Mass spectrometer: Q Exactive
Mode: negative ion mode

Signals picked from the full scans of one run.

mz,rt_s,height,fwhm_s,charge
94.981,31,1.6e6,19,-
94.981,42,1.6e6,9,-
94.981,61,1.7e6,14,-
885.558,86,2.1e6,11,1
788.552,86,1.0e6,12,1
654.306,89,8.1e5,9,1
766.548,89,8.0e5,41,1
283.265,92,1.8e6,17,1
820.577,92,1.6e6,48,1
846.596,92,1.1e6,42,1
792.546,92,7.7e5,32,1
255.234,95,2.5e6,18,1
336.328,95,9.0e5,17,1
374.246,96,1.7e6,16,1
157.124,104,8.9e5,53,1
192.049,107,1.2e6,52,1
333.092,107,1.0e6,49,1
242.177,131,1.2e6,50,1
421.081,142,1.5e6,39,1
144.031,157,2.0e6,6,-
483.117,160,1.5e7,34,1
482.121,160,3.5e6,34,-
405.086,160,9.3e5,41,1
84.009,162,1.6e6,9,-
115.077,163,7.3e5,38,1
204.052,168,1.3e6,38,1
135.030,168,6.3e5,61,-
451.091,169,4.6e6,27,1
450.095,169,1.2e6,27,-
467.086,169,8.4e5,27,1
423.096,172,3.1e6,19,1
422.100,172,7.8e5,19,-
391.070,172,6.4e5,51,-
205.036,177,1.7e6,38,-
161.046,177,1.0e6,21,-
84.009,179,1.7e6,24,-
259.046,183,1.6e6,15,1
89.025,188,2.6e6,6,-
135.030,189,2.2e6,8,-
161.010,189,1.8e6,8,-
117.020,192,2.5e6,36,-
115.004,194,7.6e5,6,-
99.009,197,1.4e6,65,-
115.004,198,1.2e6,6,1
203.020,201,3.9e6,21,1
135.030,203,1.5e6,21,-
115.004,203,1.3e6,36,-
407.065,204,7.1e5,19,-
379.070,204,8.8e5,33,1
111.009,209,1.2e6,63,-
84.009,218,6.2e5,12,-
75.009,225,4.3e6,6,-
103.004,227,3.3e6,6,-
178.051,227,1.2e6,7,-
103.004,231,7.3e6,4,-
75.009,233,1.5e7,7,-
469.102,234,1.2e7,46,1
94.981,234,2.1e6,194,-
468.105,236,2.7e6,46,-
749.145,236,9.7e5,19,1
362.079,239,2.1e6,44,-
111.009,239,1.1e6,7,-
89.025,240,4.1e6,7,-
178.051,240,1.7e6,27,-
75.009,242,1.9e7,6,1
71.014,242,1.3e6,9,-
135.030,242,1.2e6,7,-
103.004,243,1.1e7,6,-
363.075,243,8.7e6,44,-
277.021,243,1.3e6,25,-
75.009,245,2.0e7,13,-
149.046,246,2.8e6,9,-
135.030,246,1.3e6,4,-
364.078,246,1.2e6,45,1
89.025,248,1.1e7,7,-
71.014,248,2.2e6,6,-
89.025,255,1.8e7,9,-
189.005,255,8.9e6,27,-
71.014,255,3.5e6,7,1
161.010,255,3.2e6,6,1
287.041,255,7.8e5,36,1
149.046,257,5.1e6,7,-
443.069,260,8.3e6,36,1
411.043,260,2.3e6,24,1
110.976,260,8.4e5,19,-
389.018,260,6.7e5,18,-
451.055,261,1.2e7,31,1
450.059,261,3.0e6,31,-
379.017,261,2.7e6,17,1
407.065,261,1.4e6,28,1
509.079,261,8.3e5,37,1
437.076,261,7.0e5,79,1
75.009,261,8.4e6,15,-
89.025,263,2.0e7,6,1
71.014,263,4.1e6,25,-
174.099,263,2.1e6,7,-
94.981,263,1.9e6,7,-
115.004,263,6.9e5,13,-
117.019,264,2.2e7,39,1
221.031,264,1.7e7,39,-
